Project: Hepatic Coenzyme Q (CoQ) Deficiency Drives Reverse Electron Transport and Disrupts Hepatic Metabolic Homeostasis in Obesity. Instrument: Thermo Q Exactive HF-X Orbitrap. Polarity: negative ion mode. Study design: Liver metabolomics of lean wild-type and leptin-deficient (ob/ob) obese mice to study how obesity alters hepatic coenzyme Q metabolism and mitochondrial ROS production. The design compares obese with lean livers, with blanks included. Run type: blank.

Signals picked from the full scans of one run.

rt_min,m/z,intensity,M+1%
2.27,138.971,8.9e3,-
2.27,165.906,8.4e3,-
2.27,141.037,8.3e3,-
2.27,140.997,7.9e3,-
2.27,140.942,7.7e3,-
2.27,150.112,7.3e3,-
2.29,183.066,2.7e4,-
2.29,217.062,2.4e4,-
2.29,480.957,2.1e4,-
2.29,87.009,1.2e4,-
2.29,77.970,1.0e4,-
2.29,189.838,8.7e3,-
2.29,134.047,8.3e3,-
2.29,231.019,7.6e3,-
2.33,162.077,1.6e4,-
2.35,256.809,1.1e4,-
2.35,139.916,1.1e4,-
2.35,143.023,1.0e4,-
2.35,243.162,6.5e3,-
2.35,95.025,6.4e3,-
2.35,182.811,6.3e3,-
2.37,137.918,2.9e4,-
2.37,84.009,2.5e4,-
2.37,574.966,1.1e4,-
2.37,139.897,8.4e3,-
2.37,135.045,6.9e3,-
2.37,94.998,5.8e3,-
2.37,286.917,5.8e3,-
2.37,94.964,4.9e3,-
2.40,306.027,1.4e4,-
2.40,145.077,8.0e3,-
2.40,225.900,7.2e3,-
2.42,144.111,6.2e3,-
2.42,100.961,5.7e3,-
2.44,434.932,8.4e3,-
2.44,166.012,7.8e3,-
2.44,234.922,7.1e3,-
2.44,284.991,6.6e3,-
2.44,132.953,6.5e3,-
2.44,196.026,6.3e3,-
2.44,140.942,5.9e3,-
2.44,100.010,5.7e3,-
2.44,98.025,5.2e3,-
2.47,356.943,7.9e3,-
2.47,157.051,7.8e3,-
2.47,196.903,7.5e3,-
2.47,380.904,7.2e3,-
2.49,134.047,9.7e3,-
2.49,316.979,7.0e3,-
2.51,134.838,2.3e4,-
2.51,211.134,7.4e3,-
2.51,274.952,6.5e3,-
2.51,271.941,6.4e3,-
2.53,117.056,3.2e4,-
2.53,148.062,1.9e4,-
2.56,121.004,5.0e4,-
2.56,180.943,4.2e4,-
2.56,516.936,9.7e3,-
2.56,183.103,6.6e3,-
2.56,130.096,5.8e3,-
2.58,176.083,8.2e3,-
2.58,137.036,6.9e3,-
2.58,235.979,6.4e3,-
2.62,141.079,1.9e4,-
2.62,178.018,9.5e3,-
2.62,329.988,9.2e3,-
2.62,132.813,9.1e3,-
2.62,520.949,8.9e3,-
2.62,145.077,7.9e3,-
2.65,143.024,1.1e4,-
2.65,124.906,9.9e3,-
2.65,134.923,8.5e3,-
2.67,163.908,2.5e4,-
2.67,286.891,7.9e3,-
2.67,165.907,7.5e3,-
2.67,141.432,6.9e3,-
2.67,150.002,6.3e3,-
2.69,132.841,2.9e4,-
2.69,274.962,2.6e4,-
2.69,232.951,1.5e4,-
2.69,356.965,1.3e4,-
2.69,298.923,1.3e4,-
2.69,136.834,1.2e4,-
2.69,132.812,1.2e4,-
2.69,328.901,1.2e4,-
2.69,198.976,7.8e3,-
2.69,316.951,7.7e3,-
2.72,119.947,5.3e4,15
2.72,157.871,4.3e4,-
2.72,150.948,3.9e4,-
2.72,96.922,3.5e4,-
2.72,194.956,3.3e4,-
2.72,98.967,3.2e4,-
2.72,118.952,3.0e4,-
2.72,222.937,2.9e4,-
2.72,74.962,2.8e4,-
2.72,180.926,2.6e4,-
2.72,130.957,2.5e4,-
2.72,286.912,2.2e4,-
2.72,262.929,2.1e4,-
2.72,314.954,2.1e4,-
2.72,250.982,2.0e4,-
2.72,134.779,1.9e4,-
2.72,135.895,1.8e4,-
2.72,304.940,1.8e4,-
2.72,173.004,1.5e4,-
2.72,246.898,1.5e4,-
2.72,176.844,1.4e4,-
2.72,178.843,1.4e4,-
2.72,156.965,1.3e4,-
2.72,320.971,1.3e4,-
2.72,504.918,1.3e4,-
2.72,238.969,1.2e4,-
2.72,288.909,1.1e4,-
2.72,180.840,1.1e4,-
2.72,216.830,1.0e4,-
2.72,224.934,1.0e4,-
2.72,344.933,1.0e4,-
2.72,152.945,1.0e4,-
2.72,404.888,1.0e4,-
2.72,396.957,1.0e4,-
2.72,152.939,1.0e4,-
2.72,157.051,9.0e3,-
2.72,380.927,8.1e3,-
2.72,422.005,8.0e3,-
2.72,280.979,7.9e3,-
2.72,464.016,7.7e3,-
2.72,234.158,7.0e3,-
2.72,246.805,7.0e3,-
2.72,148.024,6.9e3,-
2.72,269.249,6.8e3,-
2.74,115.077,4.8e4,-
2.74,159.870,3.5e4,-
2.74,132.896,2.8e4,-
2.74,212.835,2.1e4,-
2.74,214.833,1.9e4,-
2.74,209.934,1.4e4,-
2.74,322.884,1.1e4,-
2.74,256.913,1.0e4,-
2.74,143.024,8.3e3,-
2.74,76.959,7.9e3,-
2.74,314.980,7.6e3,-
2.74,219.010,7.3e3,-
2.74,231.979,7.2e3,-
2.76,132.784,1.8e4,-
2.76,132.952,1.4e4,-
2.76,144.111,5.7e3,-
2.78,241.968,1.3e4,-
2.78,136.834,7.2e3,-
2.83,198.991,5.3e3,-
2.85,140.987,4.5e4,-
2.85,134.895,2.1e4,-
2.85,274.952,8.2e3,-
2.87,217.063,1.6e4,-
2.87,132.897,1.5e4,-
2.87,338.774,8.1e3,-
2.87,186.150,6.4e3,-
2.90,181.917,4.7e4,-
2.90,197.994,9.9e3,-
2.90,225.900,9.6e3,-
2.90,434.932,8.7e3,-
2.90,313.931,7.1e3,-
2.92,180.943,4.3e4,-
2.92,644.964,8.7e3,-
2.92,170.073,7.9e3,-
2.92,144.025,7.7e3,-
2.92,196.025,6.8e3,-
2.92,91.030,6.6e3,-
2.94,140.986,5.4e4,-
2.94,140.991,9.8e3,-
2.94,139.915,6.6e3,-
2.97,182.922,4.1e4,-
2.97,135.971,2.3e4,-
2.97,185.119,8.1e3,-
2.97,136.999,7.0e3,-
2.97,100.961,5.3e3,-
2.99,161.109,1.0e4,-
2.99,177.983,8.2e3,-
3.01,118.005,4.0e4,-
3.01,132.021,3.4e4,-
3.01,180.813,2.1e4,-
3.01,334.778,1.3e4,-
3.01,132.924,1.2e4,-
3.01,301.010,1.0e4,-
3.01,141.037,9.2e3,-
3.01,213.882,8.1e3,-
3.03,121.004,5.7e4,-
3.03,95.980,5.1e4,-
3.03,141.108,3.0e4,-
3.03,138.965,2.8e4,-
3.03,184.919,2.5e4,-
3.03,142.012,2.5e4,-
3.03,139.915,1.5e4,-
3.03,132.924,1.2e4,-
3.03,74.962,1.0e4,-
3.03,141.432,1.0e4,-
3.06,161.885,2.7e4,-
3.06,334.973,1.1e4,-
3.06,140.604,9.7e3,-
3.06,232.976,8.1e3,-
